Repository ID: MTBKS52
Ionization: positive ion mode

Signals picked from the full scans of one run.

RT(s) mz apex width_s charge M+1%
890 302.965 8.4e1 8 - -
890 578.517 2.5e1 5 - -
890 622.564 2.3e1 9 - -
890 641.071 2.1e1 5 - -
890 574.490 2.1e1 7 - -
890 545.150 1.9e1 2 - -
890 352.157 3.8e1 4 - -
890 582.548 2.1e1 4 - -
890 636.588 2.0e1 6 - -
890 448.217 1.8e1 3 - -
891 113.018 4.1e1 5 - -
891 582.187 3.0e1 8 - -
891 604.538 2.3e1 4 - -
891 572.470 2.1e1 5 - -
891 553.503 1.7e1 4 - -
891 542.162 5.5e1 8 - -
891 186.979 4.5e1 6 - -
891 550.492 3.5e1 6 - -
891 291.606 3.3e1 10 - -
891 544.173 2.4e1 8 - -
891 602.509 1.5e1 3 - -
892 539.159 5.2e1 10 - -
892 510.469 3.3e1 5 - -
892 620.562 2.7e1 5 - -
892 624.592 2.1e1 5 - -
892 638.606 2.0e1 6 - -
892 642.539 1.6e1 7 - -
892 110.022 1.6e1 6 - -
892 648.601 1.5e1 5 - -
892 300.966 1.5e1 7 - -
893 223.983 2.9e1 7 - -
893 142.989 2.4e1 10 - -
893 558.466 1.6e1 6 - -
893 969.482 5.9e1 12 - -
893 284.901 3.5e1 6 - -
893 687.093 3.3e1 7 - -
893 101.075 3.1e1 5 - -
893 648.582 2.1e1 5 - -
893 513.201 2.1e1 3 - -
893 486.469 1.5e1 5 - -
894 543.167 8.2e1 12 - -
894 767.389 3.0e1 14 - -
894 606.543 3.0e1 10 - -
894 608.560 2.9e1 6 - -
894 526.495 2.5e1 3 - -
894 674.612 1.6e1 5 - -
895 145.957 3.5e1 8 - -
895 767.401 3.1e1 5 - -
895 538.160 2.4e1 5 3 129
895 292.600 1.7e1 3 - -
895 530.224 1.7e1 4 - -
895 536.480 2.9e1 5 - -
895 546.459 2.4e1 5 - -
895 576.504 2.4e1 5 - -
896 540.511 2.6e1 7 - -
896 1013.436 2.0e1 5 1 60
896 683.116 1.7e1 5 - -
896 709.065 1.7e1 4 - -
896 304.960 4.8e1 12 - -
896 284.897 4.1e1 12 - -
896 482.433 2.2e1 4 - -
896 478.412 2.1e1 5 - -
896 662.621 2.0e1 5 - -
897 141.982 7.6e1 5 - -
897 509.233 3.9e1 5 1 44
897 484.457 2.1e1 6 - -
897 457.217 1.9e1 4 - -
897 624.605 1.8e1 3 - -
897 543.162 8.9e1 9 - -
897 186.979 4.5e1 5 - -
897 512.473 2.2e1 6 - -
897 602.521 1.8e1 4 - -
898 142.990 3.3e1 3 - -
898 592.540 3.3e1 7 - -
898 687.088 3.1e1 3 - -
898 550.488 3.1e1 4 - -
898 991.473 6.3e1 9 1 48
898 145.954 3.5e1 4 - -
898 576.493 2.7e1 4 1 59
899 468.247 3.8e1 5 - -
899 520.452 2.9e1 8 - -
899 482.444 2.2e1 3 - -
899 729.590 2.1e1 5 - -
899 1047.376 1.7e1 4 - -
899 286.901 1.5e1 3 - -
899 141.986 7.1e1 7 - -
899 340.155 4.9e1 3 - -
899 505.215 3.9e1 6 - -
899 608.559 3.7e1 6 - -
899 578.521 3.4e1 4 - -
899 315.268 3.2e1 6 - -
899 522.454 2.8e1 5 - -
899 531.245 2.2e1 5 - -
899 513.208 2.2e1 4 - -
899 709.048 1.7e1 4 - -
899 647.379 1.6e1 7 - -
899 146.982 1.6e1 3 - -
899 497.460 1.5e1 6 - -
900 263.226 8.2e1 5 - -
900 829.433 7.5e1 4 - -
